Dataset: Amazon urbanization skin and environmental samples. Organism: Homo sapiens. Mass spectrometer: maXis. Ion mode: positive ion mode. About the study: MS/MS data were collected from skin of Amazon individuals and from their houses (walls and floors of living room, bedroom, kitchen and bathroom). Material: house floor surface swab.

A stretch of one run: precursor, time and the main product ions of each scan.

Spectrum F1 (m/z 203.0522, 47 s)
Peak,Ion m/z,I(rel)
1,203.0502,999
2,97.0282,467
3,125.0604,363
4,139.0490,246
5,171.0330,246
6,149.0657,237
7,168.0356,227
8,184.0315,215
9,174.0360,206
10,185.0442,194
11,185.0848,184
12,155.9728,178
13,167.0706,178
14,186.1248,178

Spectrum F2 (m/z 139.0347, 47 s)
Peak,Ion m/z,I(rel)
1,139.0355,999
2,97.9921,342
3,98.9522,338
4,113.0307,333
5,115.0156,333
6,111.0464,328
7,128.0219,324
8,118.0479,305
9,112.0402,301
10,111.0170,264
11,80.9464,259
12,95.0837,254
13,120.9753,231
14,121.9718,227

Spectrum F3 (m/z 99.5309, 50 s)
Peak,Ion m/z,I(rel)
1,87.0029,999

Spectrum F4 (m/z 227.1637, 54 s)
Peak,Ion m/z,I(rel)
1,209.1530,999
2,227.1620,807
3,127.1133,616
4,191.1465,587
5,209.0852,523
6,127.0701,500
7,151.0764,465
8,211.1348,465
9,134.1006,430
10,208.1519,424
11,159.0468,401
12,210.1173,395
13,149.0596,389
14,165.0953,389

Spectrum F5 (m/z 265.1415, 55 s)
Peak,Ion m/z,I(rel)
1,265.1418,999
2,197.0621,319
3,225.1427,307
4,136.0762,273
5,248.1241,273
6,127.0790,261
7,184.0883,261
8,162.0721,254
9,172.0043,250
10,110.0661,242
11,236.1011,238
12,104.0743,234
13,208.0419,223
14,109.0631,219

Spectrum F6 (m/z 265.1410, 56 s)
Peak,Ion m/z,I(rel)
1,265.1381,999
2,183.1023,354
3,193.0805,350
4,205.1258,311
5,219.0502,256
6,235.0880,242
7,151.0052,239
8,183.1427,229
9,95.0528,226
10,252.0728,223
11,166.0828,220
12,172.0538,220
13,155.1051,216
14,175.0683,206

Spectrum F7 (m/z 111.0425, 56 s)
Peak,Ion m/z,I(rel)
1,111.0431,999
2,91.0298,334
3,88.0221,307
4,99.0132,295
5,96.0127,256
6,109.0340,157

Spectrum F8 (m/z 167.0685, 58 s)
Peak,Ion m/z,I(rel)
1,167.0670,999
2,84.9588,488
3,107.0852,470
4,138.1013,357
5,126.0524,323
6,120.0817,293
7,91.0583,255
8,105.0704,244
9,148.9756,233
10,143.9949,229
11,97.1007,225
12,126.0011,225
13,147.0518,222
14,97.9941,218

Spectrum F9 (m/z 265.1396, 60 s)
Peak,Ion m/z,I(rel)
1,265.1425,999
2,248.1366,501
3,182.0199,295
4,234.0559,287
5,136.0762,283
6,165.1720,255
7,175.0710,255
8,211.0983,255
9,137.1032,251
10,249.1434,247
11,176.0482,243
12,232.1497,243
13,147.1194,231
14,179.0415,231

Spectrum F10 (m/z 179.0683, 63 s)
Peak,Ion m/z,I(rel)
1,179.0703,999
2,155.0557,484
3,136.0787,460
4,105.0379,442
5,164.9959,424
6,170.0778,412
7,159.0343,400
8,142.0945,375
9,139.0164,363
10,166.0753,357
11,110.0328,351
12,137.0521,333
13,159.1121,333
14,105.0705,321

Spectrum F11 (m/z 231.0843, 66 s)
Peak,Ion m/z,I(rel)
1,172.0997,999
2,115.0774,672
3,111.0757,594
4,195.1168,586
5,185.0821,577
6,153.0347,534
7,137.0938,517
8,173.0800,517
9,213.1293,517
10,109.0651,474
11,97.9882,465
12,195.0550,456
13,196.0224,456
14,186.0624,448

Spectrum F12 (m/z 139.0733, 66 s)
Peak,Ion m/z,I(rel)
1,121.0254,999
2,119.0154,959
3,80.9429,866
4,98.9747,853
5,93.0687,839
6,111.0787,826
7,85.0246,760
8,132.9611,760
9,112.9948,746
10,116.9661,746
11,124.0272,719
12,94.0302,679
13,121.9723,639
14,129.0520,639

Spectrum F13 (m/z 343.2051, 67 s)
Peak,Ion m/z,I(rel)
1,183.0981,999
2,157.0832,251
3,183.1292,187
4,311.1826,187
5,340.9452,187
6,148.0661,177
7,326.3195,172
8,291.2019,162
9,167.0035,157
10,214.0750,157
11,341.2793,157
12,95.0857,153
13,163.0595,153
14,174.0491,153

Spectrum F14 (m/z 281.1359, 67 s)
Peak,Ion m/z,I(rel)
1,281.1350,999
2,167.1100,504
3,265.1341,481
4,109.0717,391
5,186.1113,368
6,177.0440,335
7,244.0790,325
8,182.0573,311
9,163.1114,306
10,190.0728,306
11,200.0960,306
12,237.1224,306
13,101.0603,302
14,151.1127,302

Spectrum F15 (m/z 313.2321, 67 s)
Peak,Ion m/z,I(rel)
1,313.2325,999
2,183.0970,516
3,183.1480,284
4,100.0495,267
5,243.1078,256
6,211.1831,249
7,185.0307,238
8,192.0734,235
9,231.0211,235
10,249.0360,224
11,263.0926,220
12,143.0771,213
13,233.1503,213
14,157.0833,206

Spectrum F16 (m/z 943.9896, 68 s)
Peak,Ion m/z,I(rel)
1,943.9784,999
2,683.5671,507
3,824.2105,507
4,778.9727,485
5,279.1504,477
6,668.0270,477
7,847.2735,447
8,729.7552,425
9,518.9962,410
10,338.0808,403
11,298.9642,388
12,320.9942,388
13,306.9991,380
14,548.1119,380

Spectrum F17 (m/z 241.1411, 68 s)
Peak,Ion m/z,I(rel)
1,183.0989,999
2,141.0914,815
3,217.0845,742
4,139.1148,632
5,183.1562,586
6,201.1915,586
7,162.1025,568
8,230.1398,568
9,110.9752,550
10,151.0785,541
11,170.1114,541
12,99.0459,522
13,156.9950,522
14,223.0518,522

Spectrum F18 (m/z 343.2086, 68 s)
Peak,Ion m/z,I(rel)
1,183.1000,999
2,181.0830,174
3,157.0820,165
4,146.0651,137
5,163.0607,130
6,248.0708,128
7,184.1036,127
8,288.0961,125
9,231.0273,123
10,327.2072,120
11,205.0761,118
12,237.0765,118
13,105.0358,116
14,285.2753,115

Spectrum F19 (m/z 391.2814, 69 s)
Peak,Ion m/z,I(rel)
1,149.0217,999
2,309.0857,790
3,211.0578,772
4,85.0301,672
5,195.0884,672
6,211.0925,663
7,186.0951,590
8,233.0350,563
9,113.1280,536
10,333.0781,518
11,195.0607,500
12,231.0092,500
13,270.1333,490
14,167.0400,481

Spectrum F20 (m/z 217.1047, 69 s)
Peak,Ion m/z,I(rel)
1,217.1059,999
2,195.0801,227
3,158.0804,221
4,177.1102,205
5,175.1078,184
6,183.0700,175
7,184.0585,175
8,181.0816,167
9,173.1168,165
10,183.1007,162
11,197.0677,162
12,191.0691,159
13,200.1270,159
14,177.0308,154

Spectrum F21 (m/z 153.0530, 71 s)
Peak,Ion m/z,I(rel)
1,153.0560,999
2,142.0540,361
3,93.0333,350
4,125.0944,330
5,130.9902,319
6,95.0488,309
7,135.0785,298
8,135.1030,293
9,79.0545,277
10,92.0588,272
11,125.0640,267
12,118.0414,256
13,110.0139,246
14,129.0204,246

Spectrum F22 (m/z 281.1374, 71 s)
Peak,Ion m/z,I(rel)
1,281.1340,999
2,175.0314,434
3,259.0293,407
4,189.0546,396
5,247.1291,386
6,253.0521,386
7,137.1031,380
8,223.0485,380
9,193.0776,369
10,209.0293,369
11,96.0886,364
12,224.0997,364
13,181.1625,358
14,265.1862,358

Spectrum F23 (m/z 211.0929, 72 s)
Peak,Ion m/z,I(rel)
1,211.0914,999
2,195.1218,811
3,194.1317,637
4,182.9894,557
5,99.0459,543
6,127.0746,503
7,167.0707,503
8,95.0508,469
9,133.0997,469
10,108.0874,462
11,193.0916,462
12,192.0735,449
13,199.0598,449
14,140.1131,436

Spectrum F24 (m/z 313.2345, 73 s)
Peak,Ion m/z,I(rel)
1,313.2383,999
2,295.1896,519
3,183.0977,464
4,225.0741,464
5,183.2073,378
6,271.0527,356
7,217.0787,346
8,238.0970,346
9,283.0334,340
10,180.0432,335
11,181.0502,324
12,181.0823,324
13,218.0875,324
14,193.1579,319

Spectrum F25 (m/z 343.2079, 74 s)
Peak,Ion m/z,I(rel)
1,183.0991,999
2,295.1062,121
3,209.0893,118
4,215.0681,116
5,200.0680,111
6,183.0593,109
7,211.0434,109
8,215.0419,109
9,191.0802,108
10,199.1243,106
11,139.1147,104
12,195.0412,104
13,188.0719,101
14,165.0545,98

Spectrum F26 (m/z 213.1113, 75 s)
Peak,Ion m/z,I(rel)
1,148.0685,999
2,131.0357,898
3,153.1184,875
4,83.0853,864
5,101.0583,764
6,180.1231,764
7,95.0876,752
8,139.0327,729
9,109.0630,718
10,125.0678,718
11,123.1167,696
12,137.0566,685
13,107.0502,662
14,111.0359,662

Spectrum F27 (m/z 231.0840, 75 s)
Peak,Ion m/z,I(rel)
1,231.0864,999
2,165.0672,350
3,172.0942,350
4,157.0897,333
5,160.0185,270
6,208.0562,266
7,167.0863,262
8,109.0651,258
9,197.1514,258
10,159.0668,246
11,209.0467,246
12,153.0889,241
13,150.1002,216
14,199.0962,216

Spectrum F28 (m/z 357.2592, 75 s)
Peak,Ion m/z,I(rel)
1,183.0993,999
2,357.2563,739
3,355.2859,586
4,197.0760,443
5,181.0854,418
6,225.1486,387
7,187.0292,382
8,199.0929,372
9,217.0786,362
10,185.1173,352
11,236.9572,331
12,131.0835,326
13,186.0680,321
14,204.9964,321

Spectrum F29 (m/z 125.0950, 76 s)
Peak,Ion m/z,I(rel)
1,107.0873,999
2,125.0958,817
3,93.0343,726
4,97.0636,615
5,84.9596,595
6,83.0183,555
7,109.0236,535
8,123.0793,535
9,108.0874,474
10,110.0348,353

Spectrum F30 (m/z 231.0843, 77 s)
Peak,Ion m/z,I(rel)
1,231.0838,999
2,172.0972,464
3,87.0440,442
4,97.0969,404
5,194.1344,388
6,123.0506,382
7,219.0397,366
8,137.0636,360
9,153.1258,355
10,197.0817,349
11,199.0794,349
12,184.1045,344
13,192.0570,339
14,195.1051,333

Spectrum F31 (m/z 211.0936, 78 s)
Peak,Ion m/z,I(rel)
1,211.0929,999
2,99.0447,431
3,153.0963,409
4,189.1001,369
5,193.1509,360
6,100.0476,324
7,199.0149,315
8,143.1058,311
9,148.0541,289
10,205.1417,284
11,188.0311,280
12,144.9859,271
13,153.0483,271
14,175.1055,266

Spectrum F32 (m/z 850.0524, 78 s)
Peak,Ion m/z,I(rel)
1,807.9896,999
2,850.0600,650
3,635.0258,464
4,227.9347,410
5,427.0319,360
6,619.0513,344
7,360.9578,339
8,594.9933,333
9,287.9545,328
10,531.7826,322
11,672.0617,317
12,616.9608,311
13,429.4880,300
14,669.3896,300

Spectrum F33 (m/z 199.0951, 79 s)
Peak,Ion m/z,I(rel)
1,199.0918,999
2,181.0851,881
3,93.0699,860
4,158.9607,562
5,140.0426,527
6,121.0724,486
7,184.1585,458
8,141.0490,444
9,177.9818,437
10,179.0895,430
11,135.1156,423
12,153.0488,423
13,183.1448,423
14,178.0745,409

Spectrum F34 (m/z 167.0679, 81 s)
Peak,Ion m/z,I(rel)
1,167.0687,999
2,125.0565,768
3,123.0809,660
4,93.0726,595
5,151.0932,595
6,125.9632,586
7,156.0350,578
8,145.0602,561
9,112.0859,545
10,131.0085,520
11,105.9752,512
12,148.9820,512
13,109.0655,503
14,111.0465,503

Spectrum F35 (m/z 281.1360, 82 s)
Peak,Ion m/z,I(rel)
1,209.1100,999
2,245.0648,705
3,198.9869,696
4,213.1193,696
5,262.1102,696
6,195.0857,685
7,219.1222,656
8,202.0611,646
9,147.0447,637
10,222.1015,637
11,167.0656,627
12,208.0764,627
13,95.0858,607
14,224.1178,607

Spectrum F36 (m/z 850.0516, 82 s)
Peak,Ion m/z,I(rel)
1,807.9990,999
2,850.0417,784
3,399.7955,597
4,247.9363,500
5,641.0166,444
6,472.9350,437
7,464.2875,430
8,655.9717,430
9,450.9258,416
10,438.2210,395
11,359.9312,375
12,808.9859,375
13,411.9507,368
14,535.1024,368

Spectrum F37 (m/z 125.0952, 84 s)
Peak,Ion m/z,I(rel)
1,125.0982,999
2,107.0894,365
3,86.9752,260
4,84.9587,256
5,90.0217,248
6,97.0617,201
7,83.0238,164

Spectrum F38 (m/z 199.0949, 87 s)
Peak,Ion m/z,I(rel)
1,199.0936,999
2,175.9771,505
3,183.0944,475
4,163.0049,445
5,176.0219,445
6,95.0528,439
7,153.0899,427
8,137.0939,403
9,179.9712,403
10,98.0690,391
11,139.0726,385
12,163.0785,385
13,101.0584,379
14,156.1096,379

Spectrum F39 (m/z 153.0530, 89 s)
Peak,Ion m/z,I(rel)
1,153.0555,999
2,95.0496,462
3,125.0593,315
4,110.0327,240
5,136.1017,211
6,135.1026,208
7,107.0584,204
8,141.0370,197
9,107.0872,190
10,106.0611,186
11,139.0209,183
12,111.0632,129
13,89.0622,107
14,125.0945,72

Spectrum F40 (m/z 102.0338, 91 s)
Peak,Ion m/z,I(rel)
1,97.0292,999
2,84.9531,815
3,88.0243,749
4,79.0174,486

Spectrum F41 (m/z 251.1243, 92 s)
Peak,Ion m/z,I(rel)
1,251.1240,999
2,211.0693,356
3,95.0876,342
4,209.0725,329
5,223.1455,297
6,168.0511,292
7,218.9985,283
8,145.0457,278
9,153.0913,274
10,187.0292,269
11,172.0981,265
12,200.0454,265
13,235.1703,265
14,117.0973,260

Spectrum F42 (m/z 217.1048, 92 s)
Peak,Ion m/z,I(rel)
1,217.1033,999
2,183.1052,325
3,168.0794,203
4,118.0458,200
5,176.9382,200
6,145.0146,191
7,158.9264,191
8,193.0998,186
9,200.0679,183
10,205.0590,178
11,125.9877,172
12,133.0162,172
13,207.0537,166
14,158.0855,161

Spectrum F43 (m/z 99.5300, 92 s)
Peak,Ion m/z,I(rel)
1,88.5171,999

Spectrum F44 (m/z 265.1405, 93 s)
Peak,Ion m/z,I(rel)
1,265.1440,999
2,136.0693,688
3,194.0901,679
4,121.1023,622
5,127.0768,573
6,180.0965,557
7,243.0925,549
8,189.1286,532
9,249.1487,532
10,211.0752,516
11,244.1226,516
12,245.1176,516
13,246.0710,516
14,252.2086,508

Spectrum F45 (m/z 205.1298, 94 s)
Peak,Ion m/z,I(rel)
1,205.1283,999
2,169.0826,630
3,127.0739,624
4,115.0796,489
5,178.1171,440
6,193.1054,423
7,149.0232,418
8,152.0502,418
9,123.0793,375
10,181.0449,375
11,123.9697,358
12,181.0663,358
13,163.0252,320
14,95.0868,310

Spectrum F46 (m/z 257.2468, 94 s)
Peak,Ion m/z,I(rel)
1,257.2497,999
2,235.9576,221
3,239.1043,218
4,193.0667,212
5,103.0768,203
6,201.1126,203
7,175.0973,194
8,110.1057,188
9,172.0147,188
10,221.1530,188
11,87.0456,184
12,109.0986,184
13,213.0438,181
14,142.9797,178

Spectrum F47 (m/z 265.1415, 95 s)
Peak,Ion m/z,I(rel)
1,265.1411,999
2,209.0469,549
3,139.0422,530
4,197.0232,475
5,243.0504,456
6,180.0886,426
7,113.1302,419
8,205.0421,419
9,207.1017,401
10,121.1068,382
11,184.0776,382
12,201.0789,376
13,175.1158,370
14,259.0744,370

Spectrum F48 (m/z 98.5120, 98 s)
Peak,Ion m/z,I(rel)
1,96.0049,999

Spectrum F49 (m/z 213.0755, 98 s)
Peak,Ion m/z,I(rel)
1,195.0704,999
2,151.0389,872
3,138.0592,698
4,130.0930,587
5,125.9847,531
6,111.0485,523
7,149.0620,516
8,163.0404,507
9,202.0836,500
10,152.0698,484
11,133.0277,476
12,194.1289,476
13,211.0665,468
14,149.0983,460

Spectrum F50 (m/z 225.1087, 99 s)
Peak,Ion m/z,I(rel)
1,225.1084,999
2,207.1428,714
3,207.1075,515
4,203.0342,440
5,146.0530,428
6,192.0707,428
7,97.1007,416
8,182.9732,391
9,163.0479,385
10,163.1444,385
11,141.0937,379
12,196.0698,379
13,99.0756,372
14,137.0938,366

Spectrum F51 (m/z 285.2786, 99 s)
Peak,Ion m/z,I(rel)
1,285.2822,999
2,262.0006,414
3,267.1518,389
4,126.0502,379
5,171.0851,379
6,109.0672,343
7,129.0588,338
8,131.1063,338
9,267.0338,338
10,212.0669,333
11,215.2080,333
12,114.0892,328
13,124.1136,323
14,141.0842,323

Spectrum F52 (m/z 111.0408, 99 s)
Peak,Ion m/z,I(rel)
1,111.0444,999
2,99.0142,643
3,82.0268,440

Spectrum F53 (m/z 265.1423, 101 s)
Peak,Ion m/z,I(rel)
1,265.1400,999
2,249.1542,433
3,187.0999,360
4,184.0289,342
5,211.1358,329
6,175.0736,324
7,81.0753,310
8,194.0790,292
9,221.0687,292
10,249.0424,292
11,217.0758,283
12,181.0582,278
13,85.0998,274
14,179.1160,274

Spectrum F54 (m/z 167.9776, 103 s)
Peak,Ion m/z,I(rel)
1,167.9738,999
2,121.1002,786
3,149.9615,694
4,123.0782,676
5,141.0553,676
6,130.1294,518
7,125.0590,506
8,98.9504,463
9,156.9901,445
10,122.1042,439
11,126.9575,426
12,160.0664,420
13,109.0298,414
14,144.0348,414

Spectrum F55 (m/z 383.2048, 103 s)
Peak,Ion m/z,I(rel)
1,183.0992,999
2,209.0785,433
3,221.0787,433
4,225.1115,369
5,223.0926,361
6,203.0627,341
7,257.2473,321
8,208.0764,317
9,227.1099,309
10,213.1135,269
11,195.0525,249
12,213.0729,249
13,381.1799,249
14,197.0802,241

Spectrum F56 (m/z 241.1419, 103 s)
Peak,Ion m/z,I(rel)
1,241.1452,999
2,207.1396,530
3,181.0843,494
4,163.1192,459
5,219.0810,439
6,127.0783,338
7,223.1311,333
8,144.9663,298
9,183.1004,298
10,189.1232,293
11,155.0701,288
12,99.0420,282
13,119.0850,278
14,100.0437,272

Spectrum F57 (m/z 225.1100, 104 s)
Peak,Ion m/z,I(rel)
1,225.1114,999
2,140.0919,397
3,111.0464,386
4,169.0345,360
5,125.0567,355
6,195.0385,350
7,213.0467,340
8,203.0484,335
9,121.0585,324
10,209.1534,319
11,121.1001,314
12,202.9833,309
13,135.0762,299
14,167.1118,299

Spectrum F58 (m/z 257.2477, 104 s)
Peak,Ion m/z,I(rel)
1,257.2451,999
2,171.0868,468
3,112.0838,338
4,221.1574,295
5,150.0564,275
6,107.0832,268
7,215.1586,260
8,187.0319,244
9,103.0768,236
10,100.0317,232
11,125.0990,232
12,124.9656,224
13,141.0938,220
14,117.0522,208

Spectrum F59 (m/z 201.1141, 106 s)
Peak,Ion m/z,I(rel)
1,183.1012,999
2,155.1100,872
3,165.0933,650
4,180.0751,642
5,109.1046,602
6,171.0877,563
7,160.0361,539
8,165.0672,531
9,184.0980,531
10,138.0428,523
11,140.1110,523
12,181.0742,516
13,114.0900,507
14,166.0289,500

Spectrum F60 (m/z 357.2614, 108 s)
Peak,Ion m/z,I(rel)
1,357.2579,999
2,355.2822,455
3,183.1004,446
4,195.0634,441
5,199.0935,437
6,355.2383,384
7,276.1392,375
8,197.1178,348
9,227.1097,326
10,231.0332,308
11,337.0324,308
12,157.0853,290
13,192.1010,285
14,226.0743,285
